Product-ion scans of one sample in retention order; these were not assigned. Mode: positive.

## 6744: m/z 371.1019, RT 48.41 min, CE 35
```
(355.0462 100%)
```

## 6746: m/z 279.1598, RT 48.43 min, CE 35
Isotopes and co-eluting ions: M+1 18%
```
(149.0448 26%)
(204.9165 100%)
(205.9343 9%)
(221.1458 4%)
(261.1966 5%)
(265.1367 10%)
```

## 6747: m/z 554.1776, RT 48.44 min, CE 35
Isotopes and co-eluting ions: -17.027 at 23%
```
(195.1198 8%)
(223.0626 10%)
(315.0193 7%)
(337.4023 8%)
(355.2895 6%)
(368.7206 6%)
(370.0352 6%)
(371.0763 59%)
(379.0793 9%)
(407.0936 5%)
(422.4509 6%)
(426.3739 6%)
(441.2398 5%)
(444.8551 8%)
(465.6794 9%)
(473.0064 10%)
(480.1528 10%)
(482.8052 7%)
(483.7236 6%)
(490.9316 43%)
(494.4919 9%)
(500.3102 5%)
(505.2181 23%)
(507.3832 13%)
(508.2339 18%)
(509.1353 53%)
(512.3394 8%)
(513.2744 7%)
(517.1843 8%)
(518.6296 37%)
(519.5480 5%)
(522.6741 10%)
(523.2979 19%)
(535.3868 58%)
(536.3727 100%)
(537.2942 10%)
```

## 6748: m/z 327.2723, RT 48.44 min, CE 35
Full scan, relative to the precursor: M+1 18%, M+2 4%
```
(129.0521 4%)
(143.1193 5%)
(213.2009 8%)
(227.1872 7%)
(249.2738 11%)
(309.1835 100%)
```

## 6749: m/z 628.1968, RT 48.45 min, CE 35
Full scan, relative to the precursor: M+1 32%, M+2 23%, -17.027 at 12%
```
(207.1575 31%)
(219.0083 7%)
(223.0916 56%)
(267.1265 6%)
(297.0861 15%)
(355.1264 44%)
(367.3236 7%)
(371.0513 100%)
(373.2677 7%)
(374.2868 27%)
(375.3347 49%)
(376.4611 15%)
(380.3736 9%)
(383.4728 6%)
(391.7913 17%)
(392.8660 20%)
(444.9146 43%)
(447.4690 11%)
(465.3102 6%)
(497.3430 7%)
(504.7620 8%)
(505.5836 9%)
(525.6620 8%)
(545.8431 6%)
(546.5323 9%)
(551.1408 6%)
(564.3802 8%)
(565.2279 14%)
(575.2258 10%)
(582.3869 13%)
(583.0340 14%)
(586.9960 9%)
(591.4064 9%)
(592.7626 70%)
(609.8934 47%)
(610.9053 13%)
```

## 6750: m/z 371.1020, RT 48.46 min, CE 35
```
(355.0848 100%)
```

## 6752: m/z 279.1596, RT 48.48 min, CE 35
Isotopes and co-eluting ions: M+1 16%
```
(149.0165 27%)
(204.9095 100%)
(205.9098 9%)
(221.2453 6%)
(261.2368 9%)
(265.1298 14%)
```

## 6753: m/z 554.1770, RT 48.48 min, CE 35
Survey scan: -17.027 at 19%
```
(191.1577 6%)
(227.1817 6%)
(253.0635 6%)
(297.2410 19%)
(312.9320 8%)
(321.3632 8%)
(337.2993 8%)
(349.2559 7%)
(361.4142 6%)
(365.2529 10%)
(371.1287 96%)
(374.8035 5%)
(381.4141 5%)
(393.4208 13%)
(406.9490 5%)
(410.4846 10%)
(447.3276 5%)
(451.3804 15%)
(454.3658 8%)
(458.1569 6%)
(473.4218 20%)
(479.3362 6%)
(487.1749 5%)
(490.6960 26%)
(491.3350 19%)
(493.3629 20%)
(505.2521 39%)
(508.0636 17%)
(509.1089 46%)
(517.8419 10%)
(518.9029 49%)
(522.6016 15%)
(523.4240 11%)
(535.4047 57%)
(536.3430 100%)
(537.1714 12%)
```

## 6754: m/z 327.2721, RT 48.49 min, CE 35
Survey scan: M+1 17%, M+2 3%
```
(213.1306 8%)
(227.2512 5%)
(249.1267 10%)
(309.3632 100%)
```

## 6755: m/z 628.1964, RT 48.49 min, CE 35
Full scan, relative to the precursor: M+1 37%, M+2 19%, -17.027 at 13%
```
(207.2411 20%)
(223.1567 45%)
(267.2219 8%)
(305.3760 5%)
(355.1661 62%)
(370.8626 100%)
(373.3938 9%)
(374.3995 13%)
(375.3246 25%)
(379.1370 7%)
(388.8636 7%)
(392.4017 10%)
(393.1515 30%)
(413.7597 6%)
(416.3150 8%)
(425.3705 12%)
(426.8469 6%)
(444.9373 51%)
(488.2448 5%)
(507.0068 12%)
(543.5054 10%)
(554.1548 5%)
(564.5868 25%)
(565.3135 12%)
(573.2241 5%)
(579.0865 18%)
(582.3608 15%)
(583.3010 11%)
(584.7927 5%)
(591.9536 24%)
(592.8093 25%)
(596.5554 12%)
(608.4689 13%)
(609.4694 37%)
(610.4553 36%)
(613.3686 7%)
```

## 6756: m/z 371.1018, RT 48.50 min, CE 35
```
(355.0896 100%)
```

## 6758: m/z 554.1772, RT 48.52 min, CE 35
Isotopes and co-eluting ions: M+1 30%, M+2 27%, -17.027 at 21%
```
(370.9796 100%)
(491.4946 6%)
(509.2023 7%)
(517.1327 4%)
(518.7341 16%)
(534.2759 6%)
(535.2670 18%)
(536.2542 24%)
```

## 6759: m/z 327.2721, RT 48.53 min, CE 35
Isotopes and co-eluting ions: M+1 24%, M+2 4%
```
(213.0701 4%)
(227.2148 6%)
(249.2310 8%)
(281.1188 4%)
(291.1370 4%)
(309.2018 100%)
```

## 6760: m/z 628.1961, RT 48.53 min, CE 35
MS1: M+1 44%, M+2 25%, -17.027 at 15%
```
(191.0241 7%)
(203.2163 5%)
(207.0259 27%)
(223.1222 30%)
(251.1880 5%)
(296.7704 5%)
(309.2803 5%)
(341.2891 5%)
(355.0043 39%)
(365.1949 6%)
(370.9479 100%)
(373.2031 9%)
(375.1878 40%)
(376.4597 6%)
(393.1230 14%)
(410.9985 8%)
(429.0057 10%)
(444.9804 52%)
(522.0934 6%)
(522.9824 6%)
(528.8600 9%)
(539.5947 7%)
(547.3109 25%)
(553.3835 13%)
(560.5961 8%)
(564.1072 21%)
(565.5043 8%)
(574.3915 5%)
(577.7125 7%)
(581.4047 8%)
(582.3714 7%)
(583.2023 5%)
(591.9731 20%)
(592.8008 36%)
(609.5786 30%)
(610.3478 42%)
```

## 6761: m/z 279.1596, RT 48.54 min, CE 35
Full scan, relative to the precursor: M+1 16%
```
(149.1141 21%)
(193.1346 6%)
(201.1955 5%)
(204.8585 100%)
(221.1748 16%)
(235.0402 14%)
(261.2117 20%)
(262.9146 6%)
```

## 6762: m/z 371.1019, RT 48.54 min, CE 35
```
(355.0761 100%)
```

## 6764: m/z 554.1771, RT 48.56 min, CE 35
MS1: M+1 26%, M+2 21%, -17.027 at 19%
```
(370.9651 100%)
(490.6786 5%)
(491.3591 4%)
(508.3111 4%)
(509.2097 6%)
(518.2897 6%)
(518.8924 12%)
(523.1859 4%)
(534.6429 17%)
(535.5591 22%)
(536.4984 25%)
```

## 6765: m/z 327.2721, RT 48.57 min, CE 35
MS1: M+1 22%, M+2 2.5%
```
(155.0649 5%)
(213.1429 8%)
(227.2361 4%)
(249.2788 10%)
(291.2440 6%)
(309.3057 100%)
```

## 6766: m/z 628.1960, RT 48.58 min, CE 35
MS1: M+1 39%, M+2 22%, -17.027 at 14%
```
(207.0745 17%)
(223.0882 36%)
(267.2292 13%)
(341.2442 5%)
(355.1370 25%)
(357.0336 8%)
(363.2991 10%)
(371.0114 100%)
(373.1874 5%)
(374.2508 15%)
(375.2461 30%)
(391.4408 10%)
(392.8888 13%)
(394.2632 7%)
(409.3203 5%)
(412.9726 6%)
(420.2838 10%)
(433.0296 6%)
(444.9713 50%)
(462.7494 5%)
(546.3328 15%)
(547.3141 12%)
(551.6225 7%)
(564.1972 7%)
(565.4059 28%)
(568.2294 5%)
(578.1965 8%)
(579.1041 6%)
(582.0860 14%)
(587.4264 7%)
(591.0761 11%)
(592.5637 51%)
(593.4894 7%)
(609.6614 42%)
(610.4264 16%)
(611.0682 6%)
```

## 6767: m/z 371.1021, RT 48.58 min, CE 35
```
(355.1473 100%)
```

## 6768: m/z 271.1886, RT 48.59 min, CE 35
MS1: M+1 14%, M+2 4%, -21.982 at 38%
```
(168.9445 5%)
(183.1881 6%)
(197.1748 5%)
(201.2510 5%)
(210.9162 5%)
(212.9506 8%)
(215.0845 9%)
(225.1492 5%)
(235.2489 10%)
(243.0129 6%)
(253.1954 100%)
(254.9306 12%)
(258.8120 7%)
(269.0676 11%)
```

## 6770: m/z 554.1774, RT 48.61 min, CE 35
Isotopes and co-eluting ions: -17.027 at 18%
```
(371.0068 100%)
(490.5726 4%)
(491.4605 4%)
(507.2437 6%)
(508.3132 7%)
(509.3648 6%)
(518.1389 5%)
(518.9504 17%)
(534.1796 5%)
(535.4985 26%)
(536.4633 29%)
```

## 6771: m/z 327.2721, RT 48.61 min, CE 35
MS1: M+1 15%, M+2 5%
```
(213.1946 6%)
(227.2658 6%)
(249.2599 10%)
(309.2244 100%)
```

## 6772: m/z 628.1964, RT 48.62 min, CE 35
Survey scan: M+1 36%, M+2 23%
```
(191.0103 9%)
(206.8770 19%)
(223.0177 50%)
(225.1582 9%)
(267.3202 11%)
(355.1442 49%)
(370.9847 100%)
(374.3442 7%)
(375.2067 54%)
(376.0424 8%)
(388.6537 18%)
(392.3246 10%)
(392.9908 15%)
(407.4882 10%)
(444.8859 45%)
(455.3625 7%)
(523.7021 9%)
(529.5345 9%)
(531.0301 9%)
(533.3900 9%)
(537.3338 8%)
(545.5196 8%)
(563.6012 9%)
(564.6002 12%)
(565.3234 19%)
(567.3413 8%)
(571.2711 10%)
(578.9028 18%)
(582.2916 9%)
(591.7920 26%)
(592.6783 50%)
(596.0386 8%)
(597.0652 9%)
(608.3916 11%)
(609.7897 48%)
(610.5497 12%)
```

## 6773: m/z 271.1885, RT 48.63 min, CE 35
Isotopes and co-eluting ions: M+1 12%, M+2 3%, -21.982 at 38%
```
(147.0469 5%)
(167.2002 6%)
(175.0797 6%)
(189.0954 4%)
(201.1304 12%)
(213.1022 6%)
(225.0836 10%)
(229.1168 8%)
(229.9286 12%)
(235.2054 12%)
(250.9432 6%)
(253.0862 100%)
(254.0438 8%)
(254.9669 16%)
(268.9570 23%)
```

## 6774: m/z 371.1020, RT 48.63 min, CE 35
```
(355.0406 100%)
```

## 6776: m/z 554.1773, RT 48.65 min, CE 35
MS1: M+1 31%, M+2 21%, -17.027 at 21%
```
(370.9232 100%)
(491.2836 8%)
(507.4924 7%)
(508.7015 6%)
(518.8406 15%)
(534.3189 7%)
(535.2139 22%)
(536.2491 34%)
(537.2794 8%)
```

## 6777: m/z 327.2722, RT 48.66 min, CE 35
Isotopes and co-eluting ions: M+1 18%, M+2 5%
```
(143.1072 4%)
(213.1988 6%)
(227.1811 5%)
(249.1712 9%)
(281.1511 4%)
(291.2286 5%)
(309.2815 100%)
```

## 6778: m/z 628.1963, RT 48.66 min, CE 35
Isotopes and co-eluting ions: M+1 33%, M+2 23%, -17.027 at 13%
```
(207.0475 18%)
(222.9251 47%)
(224.9480 5%)
(281.3221 7%)
(297.3009 10%)
(351.2067 5%)
(355.1309 54%)
(370.3870 10%)
(371.0206 100%)
(374.2242 17%)
(375.2781 18%)
(381.4613 5%)
(390.9948 7%)
(395.3624 4%)
(444.8624 46%)
(449.2451 4%)
(464.2025 5%)
(490.6654 10%)
(491.7991 4%)
(515.3566 10%)
(537.0405 5%)
(541.1902 7%)
(546.6346 7%)
(553.6566 5%)
(564.6042 23%)
(565.3815 7%)
(578.2365 6%)
(582.7122 12%)
(583.5116 5%)
(592.5255 60%)
(593.3915 10%)
(596.2785 10%)
(609.5054 39%)
(610.5001 18%)
(611.2642 8%)
```

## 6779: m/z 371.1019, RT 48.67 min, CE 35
```
(355.0517 100%)
```

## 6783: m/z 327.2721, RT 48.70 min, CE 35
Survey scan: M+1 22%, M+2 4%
```
(213.2636 6%)
(227.1105 5%)
(249.2908 8%)
(281.2313 5%)
(309.2181 100%)
```

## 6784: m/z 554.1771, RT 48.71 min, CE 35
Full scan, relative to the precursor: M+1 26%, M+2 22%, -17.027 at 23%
```
(198.9971 5%)
(257.0110 5%)
(297.8881 4%)
(339.3305 7%)
(364.6944 6%)
(367.3731 5%)
(370.9316 68%)
(380.3896 6%)
(381.4513 5%)
(383.7734 6%)
(393.3124 4%)
(435.5259 5%)
(438.5002 12%)
(445.3827 10%)
(447.3432 5%)
(450.7994 6%)
(454.9399 10%)
(465.4611 8%)
(470.4614 5%)
(473.2176 20%)
(481.3675 11%)
(487.3895 8%)
(491.3179 100%)
(494.0081 20%)
(502.5846 5%)
(505.3862 6%)
(507.2757 11%)
(508.4589 7%)
(509.3389 19%)
(510.4532 7%)
(517.6255 5%)
(519.0688 31%)
(523.1339 13%)
(535.6179 58%)
(536.5015 74%)
(537.3846 21%)
```

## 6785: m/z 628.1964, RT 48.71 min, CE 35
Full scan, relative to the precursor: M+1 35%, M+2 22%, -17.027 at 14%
```
(191.0883 7%)
(207.1888 7%)
(223.1735 28%)
(267.2661 5%)
(281.0536 11%)
(327.2795 5%)
(355.0568 31%)
(365.3600 5%)
(371.0619 100%)
(374.1064 17%)
(375.0754 21%)
(389.0607 10%)
(392.9995 11%)
(409.2111 5%)
(429.2376 5%)
(437.4720 7%)
(444.9620 34%)
(487.7389 6%)
(502.2654 6%)
(511.3011 6%)
(519.2474 7%)
(522.2330 6%)
(546.7177 11%)
(554.3765 5%)
(564.4541 8%)
(565.1776 5%)
(574.9235 5%)
(582.3029 5%)
(583.5115 5%)
(591.0862 7%)
(591.9211 17%)
(592.6914 19%)
(608.8232 5%)
(609.7069 26%)
(610.3914 30%)
(611.3824 9%)
```

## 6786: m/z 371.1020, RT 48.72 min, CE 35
```
(355.0484 100%)
```

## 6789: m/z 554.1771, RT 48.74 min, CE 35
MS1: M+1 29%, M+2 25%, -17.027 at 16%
```
(190.2214 6%)
(223.0017 7%)
(339.0560 12%)
(349.2840 5%)
(365.1273 8%)
(366.1885 6%)
(370.9716 76%)
(378.8961 10%)
(388.8594 7%)
(438.2689 6%)
(439.0689 6%)
(447.3320 5%)
(451.1846 6%)
(466.3260 8%)
(473.3600 11%)
(477.1253 13%)
(479.4354 7%)
(480.4113 7%)
(483.2930 6%)
(491.3459 44%)
(492.8051 7%)
(493.9765 8%)
(495.5975 10%)
(508.0072 9%)
(509.3157 22%)
(513.2475 8%)
(517.0142 10%)
(518.0334 11%)
(518.8282 36%)
(519.5504 9%)
(523.0092 21%)
(523.7008 8%)
(527.0882 7%)
(535.2045 80%)
(536.2914 100%)
(537.3226 5%)
```

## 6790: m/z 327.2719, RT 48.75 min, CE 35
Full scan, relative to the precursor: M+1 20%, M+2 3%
```
(129.0703 5%)
(213.1943 4%)
(249.1753 11%)
(291.2841 4%)
(309.1914 100%)
```

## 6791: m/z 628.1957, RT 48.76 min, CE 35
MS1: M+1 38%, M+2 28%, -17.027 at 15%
```
(207.1487 15%)
(223.1992 29%)
(355.2113 42%)
(370.9583 100%)
(374.2295 17%)
(375.2642 38%)
(383.6555 5%)
(419.0662 5%)
(437.0558 7%)
(444.8464 41%)
(445.5162 5%)
(449.7845 5%)
(479.4893 6%)
(510.3669 5%)
(518.6015 5%)
(529.1898 8%)
(546.3494 5%)
(547.4606 13%)
(561.2098 5%)
(564.3168 10%)
(565.2948 12%)
(567.4725 9%)
(568.4733 5%)
(576.6287 8%)
(578.2610 6%)
(582.1649 12%)
(583.1127 6%)
(584.6314 7%)
(592.0275 34%)
(592.9406 42%)
(595.4238 6%)
(608.6118 7%)
(609.3253 15%)
(610.1871 59%)
(611.2307 11%)
(615.8808 5%)
```

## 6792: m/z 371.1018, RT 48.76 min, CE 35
```
(353.1997 5%)
(355.1063 100%)
```

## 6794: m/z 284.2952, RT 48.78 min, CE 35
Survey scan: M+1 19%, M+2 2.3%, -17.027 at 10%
```
(88.0898 44%)
(96.9999 8%)
(100.0426 5%)
(103.1218 5%)
(107.0342 6%)
(121.1490 6%)
(123.1365 9%)
(125.0819 5%)
(137.1785 4%)
(153.1932 4%)
(158.1586 11%)
(172.1826 10%)
(185.1352 7%)
(191.1682 4%)
(199.1581 8%)
(200.1556 15%)
(207.2463 5%)
(213.1792 6%)
(223.1445 5%)
(225.2522 8%)
(227.0698 10%)
(239.0933 10%)
(241.0929 4%)
(242.2592 7%)
(247.1998 27%)
(248.1283 5%)
(249.0974 4%)
(265.2187 100%)
(266.1753 29%)
(267.0897 29%)
```

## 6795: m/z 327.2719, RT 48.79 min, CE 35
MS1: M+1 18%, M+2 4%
```
(213.1595 6%)
(227.2425 5%)
(249.2166 10%)
(309.2457 100%)
```

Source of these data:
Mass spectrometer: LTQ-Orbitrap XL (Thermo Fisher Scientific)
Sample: blank or medium control
Data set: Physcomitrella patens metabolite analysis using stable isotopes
